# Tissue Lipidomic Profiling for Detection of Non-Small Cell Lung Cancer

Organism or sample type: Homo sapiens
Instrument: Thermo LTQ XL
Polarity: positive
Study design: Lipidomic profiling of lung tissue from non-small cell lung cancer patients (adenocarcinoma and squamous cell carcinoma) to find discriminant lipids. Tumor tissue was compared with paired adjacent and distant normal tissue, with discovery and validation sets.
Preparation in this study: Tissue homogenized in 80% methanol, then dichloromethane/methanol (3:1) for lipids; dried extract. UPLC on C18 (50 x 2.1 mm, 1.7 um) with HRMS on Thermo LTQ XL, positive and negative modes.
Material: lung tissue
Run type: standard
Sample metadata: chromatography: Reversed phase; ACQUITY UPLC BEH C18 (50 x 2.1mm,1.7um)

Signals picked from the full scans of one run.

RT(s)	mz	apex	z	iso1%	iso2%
30	104.1067	4.8e8	1	6	-
30	148.1321	3.7e7	1	8	-
30	243.1816	1.4e7	-	-	-
32	494.3262	1.9e7	1	37	-
38	318.2981	5.3e7	1	22	-
38	415.2087	5.0e7	1	26	-
38	362.3238	1.4e7	1	21	-
38	432.2350	1.3e7	-	-	-
38	304.2978	7.4e6	-	-	-
38	437.1903	6.4e6	-	-	-
39	274.2720	1.1e8	1	20	-
39	460.2661	2.7e7	1	32	-
39	406.3497	4.0e6	-	-	-
43	302.3038	6.5e7	1	23	-
43	346.3296	2.1e7	1	23	-
43	390.3553	4.1e6	-	-	-
53	374.3615	2.8e7	1	25	-
53	418.3874	5.2e6	-	-	-
55	330.3354	8.1e7	1	19	-
59	356.3510	1.0e7	-	-	-
65	102.1279	2.7e6	-	-	-
71	402.3933	1.3e7	-	-	-
73	358.3669	3.4e7	1	21	-
92	431.3835	2.8e6	-	-	-
98	228.1954	5.5e6	-	-	-
117	429.4043	6.1e6	-	-	-
131	274.2735	2.3e6	-	-	-
141	407.3319	3.1e6	-	-	-
150	430.4080	1.7e6	-	-	-
153	274.2736	1.8e6	-	-	-
154	172.1329	1.8e6	-	-	-
175	274.2734	2.3e6	-	-	-
206	274.2733	3.1e6	-	-	-
209	429.4040	5.3e6	-	-	-
214	385.3496	5.4e6	-	-	-
217	102.1280	3.3e6	-	-	-
220	406.3284	1.5e7	-	-	-
223	339.3446	7.2e6	-	-	-
228	407.3317	4.6e6	-	-	-
231	102.0916	5.1e6	-	-	-
250	512.5028	6.2e6	-	-	-
285	274.2734	2.1e6	-	-	-
291	385.3498	2.9e6	-	-	-
308	385.3494	3.1e6	-	-	-
324	407.3315	2.5e6	-	-	-
328	538.1615	3.7e6	-	-	-
329	540.5340	8.2e6	1	38	-
329	536.1645	6.5e6	-	-	-
333	537.1651	2.5e6	-	-	-
339	385.3496	3.6e6	-	-	-
383	385.3495	3.1e6	-	-	-
386	407.3318	4.1e6	-	-	-
388	663.4513	2.1e6	-	-	-
394	130.1589	4.8e6	-	-	-
415	274.2735	2.8e6	-	-	-
420	611.1832	6.5e6	-	-	-
422	610.1826	9.6e6	-	-	-
422	612.1809	4.6e6	-	-	-
426	429.4041	3.2e6	-	-	-
427	385.3497	2.9e6	-	-	-
435	568.5649	5.6e6	-	-	-
435	102.1280	4.2e6	-	-	-
444	274.2733	3.2e6	-	-	-
445	663.4515	4.4e6	-	-	-
445	708.5090	2.6e6	-	-	-
464	385.3497	2.7e6	-	-	-
491	429.4041	2.6e6	-	-	-
531	407.3315	2.9e6	-	-	-
532	684.2013	1.3e7	1	59	49
537	274.2734	2.9e6	-	-	-
552	429.4042	2.7e6	-	-	-
561	385.3497	2.8e6	-	-	-
578	596.5963	3.8e6	-	-	-
581	429.4043	2.4e6	-	-	-
583	597.5989	2.7e6	-	-	-
589	116.1434	1.6e6	-	-	-
606	274.2733	2.3e6	-	-	-
632	429.4043	1.6e6	-	-	-
636	385.3498	3.7e6	-	-	-
646	368.4243	1.9e6	-	-	-
653	429.4044	2.2e6	-	-	-
659	274.2733	3.1e6	-	-	-
673	385.3492	2.8e6	-	-	-
675	429.4041	3.0e6	-	-	-
690	760.2181	5.1e6	-	-	-
694	758.2192	7.7e6	1	76	-
706	385.3498	3.4e6	-	-	-
707	407.3317	5.2e6	-	-	-
727	274.2734	2.8e6	-	-	-
745	228.1955	2.1e6	-	-	-
763	368.4237	2.2e6	-	-	-
789	274.2732	3.1e6	-	-	-
790	429.4042	2.7e6	-	-	-
794	130.1588	5.9e6	-	-	-
795	228.1952	2.1e6	-	-	-
800	385.3494	7.6e6	-	-	-
801	358.3670	2.8e6	-	-	-
807	647.4564	3.6e6	-	-	-
814	832.2370	1.6e7	1	73	69
818	619.5250	1.9e7	1	45	-
